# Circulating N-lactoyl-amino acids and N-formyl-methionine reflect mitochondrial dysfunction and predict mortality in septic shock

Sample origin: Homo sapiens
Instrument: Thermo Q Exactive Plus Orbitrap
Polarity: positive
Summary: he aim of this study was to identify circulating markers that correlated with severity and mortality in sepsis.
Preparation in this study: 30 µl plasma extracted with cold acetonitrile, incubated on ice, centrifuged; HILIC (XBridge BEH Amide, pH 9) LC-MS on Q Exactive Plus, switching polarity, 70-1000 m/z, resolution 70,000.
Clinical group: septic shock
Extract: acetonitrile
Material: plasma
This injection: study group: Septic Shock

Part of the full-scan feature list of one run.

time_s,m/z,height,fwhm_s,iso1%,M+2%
354,191.040,3.7e7,6,6,1
354,169.058,2.0e7,6,6,-
354,355.046,1.1e7,6,9,-
354,273.043,9.9e6,6,7,-
354,130.050,9.5e6,6,6,-
354,519.052,5.3e6,6,19,-
354,437.049,5.3e6,6,12,-
354,601.055,4.5e6,6,19,-
354,295.025,2.7e6,6,-,-
354,683.058,2.5e6,6,20,-
354,151.048,2.4e6,6,-,-
354,765.061,1.5e6,6,30,-
354,625.016,1.4e6,6,-,-
354,570.012,1.4e6,6,-,-
355,147.076,1.3e7,6,5,-
355,105.996,8.4e6,37,-,-
355,213.022,1.9e6,6,-,-
355,379.007,1.8e6,7,-,-
355,461.010,1.7e6,6,-,-
355,84.044,1.6e6,7,-,-
355,187.004,1.5e6,34,-,-
355,152.032,1.5e6,6,-,-
357,178.059,6.7e6,9,-,-
357,200.040,6.6e6,9,9,-
357,156.077,5.7e6,9,8,-
357,364.046,1.9e6,9,-,-
357,110.071,1.2e6,10,-,-
358,282.043,2.0e6,9,10,-
359,153.024,5.5e6,8,-,-
359,314.020,1.6e6,7,-,-
360,150.014,4.6e6,7,-,-
360,317.030,2.0e6,8,-,-
361,128.953,1.1e8,22,-,-
361,177.024,4.8e6,7,3,-
361,104.107,2.7e6,7,-,-
361,280.091,1.6e6,6,-,-
361,341.031,1.3e6,7,-,-
361,155.043,1.3e6,8,-,-
361,133.061,1.2e6,7,-,-
362,146.117,2.2e6,7,-,-
363,239.014,1.1e6,7,-,-
365,140.068,1.1e6,29,-,-
366,316.920,3.3e6,26,-,-
367,250.949,1.1e7,26,-,-
367,381.079,2.2e6,8,12,-
367,220.067,2.2e6,7,-,-
367,198.085,2.1e6,7,-,-
368,128.953,1.3e8,16,1,1
368,365.105,2.2e7,8,13,3
368,104.996,3.0e6,15,-,-
368,376.941,1.7e6,25,-,-
368,160.133,1.5e6,7,-,-
368,447.108,1.4e6,8,17,-
371,144.985,5.1e6,16,-,-
371,632.952,3.1e6,13,9,-
371,414.955,3.0e6,26,-,-
371,673.953,2.7e6,13,21,-
371,578.961,2.3e6,18,-,-
371,458.944,1.8e6,31,13,-
371,837.959,1.4e6,11,25,-
371,268.979,1.4e6,34,-,-
373,104.992,3.4e8,15,-,-
373,292.959,5.9e7,36,6,2
373,226.988,5.5e7,37,5,1
373,374.962,3.1e7,36,8,2
373,538.968,2.8e7,13,11,3
373,456.965,2.4e7,34,9,3
373,644.932,4.6e6,20,14,-
373,562.929,4.3e6,21,12,-
373,268.986,4.1e6,34,-,-
373,661.972,3.8e6,10,13,-
373,726.935,3.8e6,18,20,-
373,496.958,3.3e6,20,-,-
373,509.947,3.1e6,17,10,-
373,591.950,2.5e6,18,13,-
373,714.955,2.4e6,11,17,-
373,568.491,2.3e6,10,35,-
373,755.956,2.1e6,13,14,-
373,468.946,2.0e6,13,-,-
373,472.996,1.9e6,34,19,-
373,188.999,1.9e6,37,-,-
373,825.979,1.9e6,9,-,-
373,186.988,1.9e6,34,-,-
373,539.470,1.7e6,10,-,-
373,580.471,1.6e6,11,39,-
373,685.934,1.3e6,17,14,-
374,679.013,2.1e7,10,18,5
374,620.971,2.0e7,11,14,4
374,702.974,1.5e7,11,15,3
374,761.016,1.3e7,10,-,-
374,784.977,1.0e7,10,19,4
374,526.988,8.0e6,10,9,-
374,567.989,7.6e6,10,11,-
374,843.019,7.0e6,10,29,8
374,608.990,5.7e6,9,14,-
374,866.980,5.6e6,10,24,-
374,579.970,5.1e6,11,12,-
374,497.967,4.5e6,11,-,-
374,649.992,4.3e6,10,13,-
374,925.022,3.8e6,10,23,-
374,808.938,3.4e6,13,19,-
374,690.993,3.2e6,9,19,-
374,948.983,3.0e6,10,29,-
374,743.975,2.8e6,10,-,-
374,731.995,2.3e6,8,20,-
374,527.489,2.1e6,10,35,-
374,390.993,1.9e6,36,-,-
374,772.996,1.7e6,9,52,-
374,521.928,1.5e6,18,-,-
374,621.473,1.4e6,11,-,-
374,498.468,1.3e6,10,-,-
374,972.944,1.3e6,13,18,-
374,662.474,1.2e6,9,41,-
374,650.494,1.2e6,10,46,-
375,480.926,4.5e6,20,-,-
375,550.949,3.0e6,17,-,-
375,516.986,2.4e6,34,15,-
375,890.941,2.2e6,13,16,-
375,796.958,1.9e6,11,-,-
375,622.950,1.6e6,17,-,-
375,540.947,1.6e6,20,16,-
375,609.492,1.5e6,10,54,-
375,878.960,1.3e6,10,56,-
375,813.998,1.2e6,8,31,-
375,785.479,1.2e6,8,-,-
375,907.981,1.1e6,8,-,-
376,332.952,5.9e6,30,-,-
376,398.923,3.9e6,22,8,-
376,603.931,1.7e6,20,-,-
376,187.005,1.4e6,9,-,-
377,210.956,2.9e6,26,-,-
378,234.918,3.6e6,6,-,-
378,168.946,2.5e6,5,-,-
378,463.016,1.6e6,5,21,11
378,274.910,1.5e6,5,-,-
380,337.049,3.2e7,6,20,12
380,359.031,1.9e7,6,19,13
380,178.059,8.4e6,12,5,-
380,381.013,8.3e6,5,19,13
380,421.005,2.4e6,5,23,-
380,203.053,1.9e6,5,-,-
380,464.995,1.2e6,5,-,-
381,315.067,5.7e7,6,21,13
381,365.105,1.7e7,6,14,3
381,169.058,2.4e6,6,-,-
381,651.108,1.2e6,5,48,35
381,629.126,1.1e6,5,44,33
383,377.145,5.1e6,8,-,-
383,315.078,3.2e6,6,9,29
383,381.079,1.4e6,8,15,-
384,156.077,3.0e7,15,6,-
384,110.071,5.3e6,15,-,-
384,170.092,1.5e6,23,8,-
393,293.098,3.6e7,4,11,-
393,235.092,1.5e7,4,9,1
393,172.072,5.1e6,23,6,1
393,142.939,3.6e6,7,-,-
393,118.086,2.6e6,21,5,-
393,164.920,2.4e6,9,-,-
393,262.888,2.1e6,6,-,-
393,276.119,1.6e6,5,11,-
393,116.071,1.2e6,20,5,-
394,315.079,8.4e6,4,11,2
394,147.076,5.1e6,6,5,-
394,229.118,4.9e6,7,11,1
394,130.050,3.8e6,6,5,-
394,249.108,1.7e6,4,10,-
398,178.059,1.5e6,4,-,-
399,337.061,1.9e6,4,-,-
400,315.080,2.5e8,15,11,2
400,187.071,3.4e6,7,-,-
400,131.081,2.3e6,7,-,-
400,129.066,1.2e6,7,-,-
401,235.092,2.0e7,7,9,1
401,189.087,1.5e7,6,8,1
403,293.098,1.0e9,7,11,2
403,160.060,1.9e7,7,6,-
403,623.135,1.9e7,6,22,6
403,132.065,7.4e6,7,6,-
403,247.092,4.1e6,7,11,-
403,102.055,2.4e6,8,6,-
403,953.172,1.4e6,6,38,-
404,331.045,2.4e8,7,11,2
404,661.081,2.2e7,5,21,6
404,372.071,1.7e7,7,11,2
404,496.063,7.9e6,5,11,6
404,335.037,5.2e6,7,11,-
404,391.065,3.7e6,7,13,-
404,346.009,2.5e6,15,11,-
404,496.565,2.3e6,5,37,-
404,186.539,1.6e6,6,17,-
405,353.026,6.7e6,9,10,-
408,331.053,5.0e6,7,15,-
412,118.086,2.0e6,60,-,-
413,130.050,1.5e6,24,6,-
414,147.076,2.1e6,25,-,-
415,337.171,2.0e6,7,12,2
418,156.077,1.2e7,25,7,1
418,110.071,2.1e6,25,6,-
441,128.954,2.4e6,35,-,-
454,203.150,2.3e7,13,9,-
478,189.135,6.7e6,14,7,-
484,130.097,1.7e6,6,6,-
485,172.072,3.3e6,20,-,-
486,175.119,8.4e7,17,7,-
486,176.116,1.3e6,17,6,-
488,84.081,4.4e6,7,-,-
491,161.128,9.1e6,12,7,1
491,191.076,2.0e6,17,6,-
493,147.113,3.0e7,15,6,-
493,130.086,1.4e7,16,6,-
493,169.095,2.3e6,15,7,-
493,102.091,1.4e6,16,6,-
493,115.087,1.1e6,21,7,-
494,189.160,5.4e6,11,10,-
494,84.081,4.7e6,12,6,-
494,116.071,4.7e6,23,6,1
494,133.097,4.2e6,37,6,-
494,118.086,1.5e6,37,-,-
504,156.077,2.4e6,101,-,-
514,175.144,4.5e6,10,9,-
527,118.086,1.4e6,383,-,-
550,315.080,6.2e6,64,11,2
550,346.009,2.8e6,64,-,-
825,155.974,1.5e6,76,-,-
833,88.076,1.2e6,73,-,-
840,88.076,1.2e6,50,-,-
858,122.081,1.2e6,145,-,-
884,256.300,3.9e6,10,19,2
891,88.076,1.4e6,9,-,-
900,88.076,1.5e6,22,5,-
905,130.159,2.1e6,7,9,-
925,172.072,4.0e6,33,6,-
927,125.084,7.3e6,5,-,-
929,101.071,1.3e7,4,-,-
929,85.076,1.0e7,4,-,-
929,87.092,5.1e6,4,-,-
929,112.087,4.2e6,5,-,-
929,111.092,4.1e6,4,-,-
929,122.071,3.9e6,5,-,-
929,142.097,1.6e6,5,-,-
929,151.098,1.3e6,5,-,-
929,114.066,1.2e6,5,-,-
929,117.066,1.2e6,4,-,-
929,109.076,1.1e6,5,-,-
